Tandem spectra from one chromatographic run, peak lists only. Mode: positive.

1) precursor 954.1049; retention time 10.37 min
133.084|4.5
177.112|4.3
184.075|5.7
199.171|2.5
227.202|19.2
228.203|2.7
255.231|10.1
283.262|25.2
284.267|5.7
311.292|4.4
481.257|3.0
784.586|2.7
865.542|6.1
866.043|5.5
866.551|7.2
867.046|5.2
887.563|3.6
951.108|3.0
951.619|5.2
952.114|4.2
952.581|3.3
954.104|100.0

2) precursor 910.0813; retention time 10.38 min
89.062|2.6
133.086|8.9
177.111|2.5
199.168|3.9
227.201|26.3
228.203|2.7
255.232|13.6
256.236|4.3
265.007|2.8
283.019|80.5
283.262|32.8
284.022|4.5
284.265|7.6
305.981|5.6
311.295|2.4
341.310|6.6
627.531|9.1
628.538|4.9
649.516|9.6
650.523|4.8
907.599|2.7
910.078|100.0

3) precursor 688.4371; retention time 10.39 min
184.076|1.4
190.901|1.7
227.199|10.0
255.232|10.7
256.234|2.5
685.427|1.7
686.444|2.6
688.437|100.0

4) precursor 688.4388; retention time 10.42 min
184.069|4.6
227.204|8.7
255.230|15.6
685.445|4.0
688.437|100.0

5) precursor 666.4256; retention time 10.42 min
227.201|8.2
255.232|10.6
256.237|2.1
622.022|2.0
663.466|1.4
666.425|100.0

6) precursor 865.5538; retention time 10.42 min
133.084|5.5
137.061|1.7
177.114|1.7
184.074|5.1
199.171|2.3
227.201|40.1
228.203|4.7
255.233|17.4
256.234|4.5
283.263|33.1
284.266|8.3
285.271|1.9
305.980|13.0
311.296|6.2
331.174|2.1
603.544|1.8
778.002|2.0
786.015|2.3
786.512|2.0
865.550|100.0

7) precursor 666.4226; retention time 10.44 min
227.201|9.9
255.229|6.8
256.232|3.2
283.262|3.3
622.018|4.8
663.473|4.3
666.425|100.0

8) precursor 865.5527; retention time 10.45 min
89.061|2.0
104.105|1.9
133.086|5.0
177.112|3.5
184.073|2.8
199.170|4.5
227.198|24.0
228.206|3.6
255.231|10.5
256.237|3.4
283.263|22.5
284.268|7.1
305.978|10.2
306.984|2.0
311.294|4.4
603.535|2.4
778.013|2.3
785.506|3.2
786.508|2.2
863.044|2.4
863.543|2.5
865.551|100.0

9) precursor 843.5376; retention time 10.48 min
133.085|5.4
177.112|2.6
184.077|5.0
199.169|4.9
227.200|29.6
228.205|5.2
255.232|12.4
256.237|3.8
283.262|23.2
283.997|2.6
284.271|6.0
311.295|5.0
447.295|2.4
505.328|3.1
840.542|3.3
841.521|2.8
843.534|100.0

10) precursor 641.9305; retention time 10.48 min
203.049|51.4
227.202|100.0
255.232|97.2
283.263|45.3
639.400|58.0

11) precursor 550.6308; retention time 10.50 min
298.344|3.2
547.356|2.2
548.031|2.1
550.628|100.0

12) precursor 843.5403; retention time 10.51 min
117.094|7.6
175.139|5.1
177.110|3.8
184.073|10.3
186.129|3.9
227.202|22.4
255.236|9.1
283.263|24.9
311.296|7.2
337.273|4.1
447.292|8.1
655.555|5.7
737.490|3.9
795.556|4.0
843.535|100.0

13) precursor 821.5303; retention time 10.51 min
117.087|3.9
133.084|4.8
177.113|3.5
184.073|66.6
199.170|5.6
227.200|25.5
228.201|6.2
255.230|10.5
283.261|23.2
284.264|6.0
311.293|5.0
331.178|3.7
821.523|100.0

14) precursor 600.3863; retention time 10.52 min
109.100|2.0
227.202|7.3
255.233|8.9
600.385|100.0

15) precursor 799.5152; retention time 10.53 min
124.999|1.8
133.089|2.0
184.074|100.0
185.076|9.4
190.901|1.7
227.201|6.4
255.233|3.2
283.264|5.6
284.264|1.6
311.293|2.7
341.302|1.5
389.303|2.2
390.316|1.5
655.566|21.0
656.573|16.1
657.571|2.9
796.526|1.8
796.622|2.3
797.527|1.5
799.508|24.4

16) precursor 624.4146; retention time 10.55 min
393.970|1.9
413.978|1.3
415.972|1.3
455.987|1.7
475.995|2.4
477.989|4.3
540.006|10.5
541.008|1.2
558.017|3.4
622.029|100.0

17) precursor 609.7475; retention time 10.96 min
277.140|4.3
609.749|100.0

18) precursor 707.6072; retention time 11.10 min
190.903|10.8
203.051|14.8
705.470|4.5
705.592|14.2
707.607|100.0

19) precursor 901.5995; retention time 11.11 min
87.044|3.3
199.169|2.6
227.204|3.9
417.248|4.9
475.284|2.9
533.333|5.7
591.381|3.3
649.418|3.5
708.473|2.3
765.498|3.8
823.530|2.3
879.091|2.6
899.634|4.0
901.598|100.0

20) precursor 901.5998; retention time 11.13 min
87.046|3.3
417.243|3.3
475.293|4.1
533.333|4.4
591.374|5.1
649.420|2.9
765.489|3.9
897.611|3.1
899.118|4.3
899.611|3.1
901.596|100.0

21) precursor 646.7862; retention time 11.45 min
117.091|17.9
175.134|18.6
252.270|16.3
264.268|100.0
282.279|29.8
389.252|21.1
409.268|20.4
533.328|18.6
563.375|17.9
632.415|18.1
632.768|13.8
644.422|19.5
644.760|25.4
645.097|15.2

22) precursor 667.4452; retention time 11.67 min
447.295|3.1
476.302|2.6
626.419|2.8
649.427|3.0
651.428|3.7
651.774|4.3
652.105|3.3
652.437|2.8
664.104|2.9
667.449|100.0

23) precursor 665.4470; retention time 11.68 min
87.045|33.5
136.063|46.1
158.965|34.1
394.750|28.5
417.240|29.6
423.265|25.7
467.810|33.8
481.304|22.9
533.329|29.9
591.378|32.4
651.431|22.1
651.761|29.3
652.439|24.6
661.970|100.0
662.479|73.5
662.980|21.8
663.442|64.5
663.771|21.5
665.443|27.7

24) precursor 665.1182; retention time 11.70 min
87.046|23.2
135.004|35.5
409.269|21.7
417.243|23.9
447.295|23.9
475.289|22.9
481.306|28.0
510.327|31.6
510.822|26.1
591.373|26.8
651.435|46.6
651.758|22.9
652.091|19.1
661.461|34.8
661.970|100.0
662.471|43.7
663.444|46.6

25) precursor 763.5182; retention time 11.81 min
101.072|100.0
102.073|4.2
135.005|7.5
184.072|14.3
561.528|5.5
707.508|19.3
708.507|11.8
761.493|3.5
761.851|4.5

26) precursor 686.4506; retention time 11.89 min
135.001|8.7
423.256|3.7
475.285|4.9
533.336|3.8
650.422|3.5
671.122|3.9
684.440|4.7
686.450|100.0

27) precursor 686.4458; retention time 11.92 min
135.005|7.2
423.271|3.4
438.288|3.8
452.281|3.3
533.333|2.7
539.862|4.5
670.782|4.0
671.111|2.9
671.444|3.1
684.103|2.7
684.443|2.7
686.451|100.0

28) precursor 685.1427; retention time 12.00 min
135.002|100.0
176.062|35.2
331.209|30.6
409.261|44.8
409.763|32.0
438.274|31.3
467.311|33.8
670.780|33.8
682.788|28.8
683.125|39.1
683.429|43.4

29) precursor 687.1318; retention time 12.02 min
135.003|8.1
389.251|4.7
409.268|3.2
438.288|3.4
467.318|3.1
679.460|4.7
685.438|19.5
687.136|100.0

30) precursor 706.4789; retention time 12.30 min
105.026|5.4
135.004|13.7
337.106|6.4
706.481|100.0

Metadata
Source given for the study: food metagenome
Instrument: maXis
Extract: ethanol
Method: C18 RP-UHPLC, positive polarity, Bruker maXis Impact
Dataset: GFOP - Food - Plate5 meat
